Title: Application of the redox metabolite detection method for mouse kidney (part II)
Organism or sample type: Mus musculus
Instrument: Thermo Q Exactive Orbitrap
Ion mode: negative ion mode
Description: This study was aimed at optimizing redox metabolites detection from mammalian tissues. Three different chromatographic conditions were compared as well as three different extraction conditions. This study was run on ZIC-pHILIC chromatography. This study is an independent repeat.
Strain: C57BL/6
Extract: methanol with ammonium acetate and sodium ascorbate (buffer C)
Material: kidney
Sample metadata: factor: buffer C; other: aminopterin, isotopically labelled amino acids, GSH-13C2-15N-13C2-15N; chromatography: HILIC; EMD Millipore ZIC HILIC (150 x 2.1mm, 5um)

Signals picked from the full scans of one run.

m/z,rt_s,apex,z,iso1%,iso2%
173.958,805,2.4e5,1,17,-
258.992,805,8.4e4,-,-,-
232.925,810,2.6e5,-,-,-
289.020,814,1.1e5,-,-,-
485.199,818,8.5e4,1,29,-
323.146,820,5.7e5,-,-,-
345.128,820,1.1e5,1,18,-
166.054,823,2.0e5,-,-,-
110.025,823,9.5e4,-,-,-
174.955,831,1.5e5,-,-,-
347.026,831,1.1e5,1,21,-
100.986,836,7.5e5,-,-,-
84.009,836,6.5e5,-,-,-
154.947,836,3.3e5,-,-,-
237.124,839,1.6e5,-,-,-
293.176,843,2.9e5,-,-,-
258.921,843,1.3e5,-,-,-
185.091,845,1.1e5,-,-,-
143.108,846,7.0e5,-,-,-
313.186,846,1.2e5,1,18,-
118.927,846,1.0e5,-,-,-
90.971,848,5.4e5,-,-,-
96.977,848,1.9e5,-,-,-
298.914,848,1.1e5,-,-,-
117.929,849,6.1e5,-,-,-
220.936,851,7.9e4,-,-,-
84.009,852,7.4e5,1,5,-
143.916,852,2.5e5,-,-,-
135.971,852,2.4e5,-,-,-
122.968,854,4.9e5,-,-,-
78.959,854,1.1e5,-,-,-
99.926,854,9.0e4,-,-,-
141.092,854,7.2e4,-,-,-
155.108,855,7.4e4,-,-,-
118.927,857,2.5e5,-,-,-
143.108,860,7.2e5,-,-,-
96.977,860,1.8e5,-,-,-
74.994,860,8.4e4,-,-,-
196.910,861,1.1e5,-,-,-
166.054,864,1.5e5,-,-,-
158.127,864,1.0e5,-,-,-
320.896,864,7.8e4,-,-,-
112.937,866,1.0e5,-,-,-
180.958,866,9.6e4,-,-,-
256.890,866,7.9e4,-,-,-
94.993,869,3.1e5,-,-,-
118.933,870,1.0e5,-,-,-
192.911,872,4.2e5,-,-,-
239.140,872,7.2e4,-,-,-
84.009,873,6.1e5,-,-,-
178.903,873,1.5e5,-,-,-
118.927,875,3.1e5,-,-,-
316.890,875,2.3e5,-,-,-
138.911,875,1.6e5,-,-,-
116.933,875,8.0e4,-,-,-
91.022,876,5.7e5,-,-,-
88.004,876,1.4e5,-,-,-
156.921,876,1.0e5,-,-,-
270.888,876,7.8e4,-,-,-
240.871,879,1.5e5,-,-,-
99.926,879,1.1e5,-,-,-
287.945,879,8.5e4,1,33,-
196.903,881,3.2e5,-,-,-
195.086,882,4.1e5,-,-,-
96.977,882,1.5e5,-,-,-
274.881,882,1.2e5,-,-,-
121.041,882,8.9e4,-,-,-
89.024,884,3.5e5,-,-,-
301.051,884,1.3e5,-,-,-
229.062,884,7.8e4,-,-,-
178.060,884,7.7e4,-,-,-
131.083,885,2.8e5,-,-,-
273.883,885,2.6e5,-,-,-
235.079,885,2.2e5,-,-,-
239.060,885,7.2e4,-,-,-
183.113,888,2.4e5,-,-,-
96.977,888,1.8e5,-,-,-
290.945,891,2.3e5,1,11,-
116.960,891,2.1e5,-,-,-
166.054,891,1.5e5,-,-,-
244.906,891,1.5e5,-,-,-
138.942,891,1.3e5,-,-,-
274.950,891,8.1e4,-,-,-
260.880,891,7.1e4,-,-,-
143.108,892,6.5e5,-,-,-
91.022,894,5.6e5,-,-,-
234.872,895,8.3e4,-,-,-
96.960,898,7.2e4,-,-,-
107.934,898,7.1e4,-,-,-
90.971,900,5.7e5,-,-,-
156.921,900,1.1e5,-,-,-
350.861,904,1.7e5,-,-,-
143.108,906,7.1e5,-,-,-
290.894,906,7.7e4,1,28,27
169.087,906,7.5e4,-,-,-
238.870,912,1.1e5,-,-,-
140.966,912,9.1e4,-,-,-
122.968,913,5.1e5,-,-,-
216.854,915,7.7e4,-,-,-
99.926,916,9.0e4,-,-,-
154.947,918,1.3e5,-,-,-
156.943,919,4.9e5,-,-,-
237.871,919,9.0e4,-,-,-
143.108,921,6.5e5,-,-,-
114.934,921,5.3e5,-,-,-
198.954,921,1.5e5,-,-,-
246.930,921,8.4e4,-,-,-
244.875,921,8.0e4,-,-,-
84.009,922,5.4e5,-,-,-
75.009,924,1.5e5,-,-,-
96.977,925,1.8e5,-,-,-
111.009,931,1.2e5,-,-,-
90.971,933,5.8e5,-,-,-
129.019,934,3.8e5,-,-,-
238.889,934,7.3e4,-,-,-
89.024,936,3.7e5,-,-,-
74.994,936,8.4e4,-,-,-
120.972,937,1.5e5,-,-,-
99.926,937,7.2e4,-,-,-
90.971,942,5.6e5,-,-,-
118.927,943,3.1e5,-,-,-
154.947,943,1.5e5,-,-,-
91.022,946,5.6e5,-,-,-
392.864,946,7.3e4,-,-,-
90.971,948,5.7e5,-,-,-
96.977,949,1.6e5,-,-,-
334.896,951,8.8e4,-,-,-
111.009,952,1.2e5,-,-,-
99.926,952,7.4e4,-,-,-
128.997,954,7.2e4,-,-,-
73.029,957,2.3e5,-,-,-
143.108,960,6.7e5,-,-,-
222.915,960,3.7e5,-,-,-
143.108,969,6.3e5,-,-,-
204.913,969,2.2e5,-,-,-
115.076,975,4.9e5,-,-,-
94.993,975,4.8e5,-,-,-
116.924,975,7.2e4,-,-,-
91.022,981,5.5e5,-,-,-
156.921,982,9.6e4,-,-,-
90.971,988,5.6e5,-,-,-
122.968,988,4.7e5,-,-,-
166.054,988,1.5e5,-,-,-
224.083,990,7.3e4,-,-,-
100.986,991,7.6e5,-,-,-
143.108,991,7.2e5,-,-,-
94.993,994,5.4e5,-,-,-
138.911,996,1.3e5,-,-,-
157.123,1000,7.4e5,-,-,-
117.929,1002,7.1e5,-,-,-
96.977,1005,1.4e5,-,-,-
154.947,1005,1.1e5,-,-,-
122.968,1008,4.5e5,-,-,-
94.993,1009,5.7e5,-,-,-
166.054,1011,1.4e5,-,-,-
117.929,1012,7.0e5,-,-,-
138.942,1015,9.0e4,-,-,-
143.108,1017,7.3e5,-,-,-
94.993,1018,5.7e5,-,-,-
117.929,1020,7.5e5,-,-,-
96.977,1020,1.5e5,-,-,-
110.025,1020,9.0e4,-,-,-
100.986,1021,7.2e5,-,-,-
94.993,1024,6.2e5,-,-,-
122.968,1024,4.7e5,-,-,-
91.022,1026,5.9e5,-,-,-
328.925,1030,5.1e5,-,-,-
74.994,1030,8.2e4,-,-,-
84.009,1032,6.4e5,-,-,-
117.929,1033,7.2e5,-,-,-
94.993,1033,6.8e5,-,-,-
99.009,1033,1.0e5,-,-,-
143.108,1035,6.4e5,-,-,-
90.971,1038,5.1e5,-,-,-
96.977,1038,1.5e5,-,-,-
154.947,1039,1.1e5,-,-,-
251.947,1041,7.2e4,-,-,-
94.993,1045,6.3e5,-,-,-
90.971,1045,5.1e5,-,-,-
122.968,1045,4.5e5,-,-,-
144.111,1047,7.8e4,-,-,-
314.886,1048,2.4e5,-,-,-
392.864,1048,7.4e4,-,-,-
279.233,1049,2.2e5,-,-,-
281.249,1049,1.6e5,1,18,-
94.993,1051,7.3e5,-,-,-
332.897,1051,9.7e4,-,-,-
329.925,1053,7.9e4,-,-,-
84.009,1054,6.1e5,-,-,-
143.108,1057,7.0e5,-,-,-
100.986,1059,7.7e5,-,-,-
84.009,1060,6.3e5,-,-,-
406.903,1060,2.4e5,-,-,-
94.993,1062,6.7e5,-,-,-
122.968,1063,4.1e5,-,-,-
96.977,1063,1.3e5,-,-,-
158.909,1063,8.6e4,-,-,-
100.986,1065,7.7e5,-,-,-
156.908,1068,1.9e5,-,-,-
100.986,1069,7.4e5,-,-,-
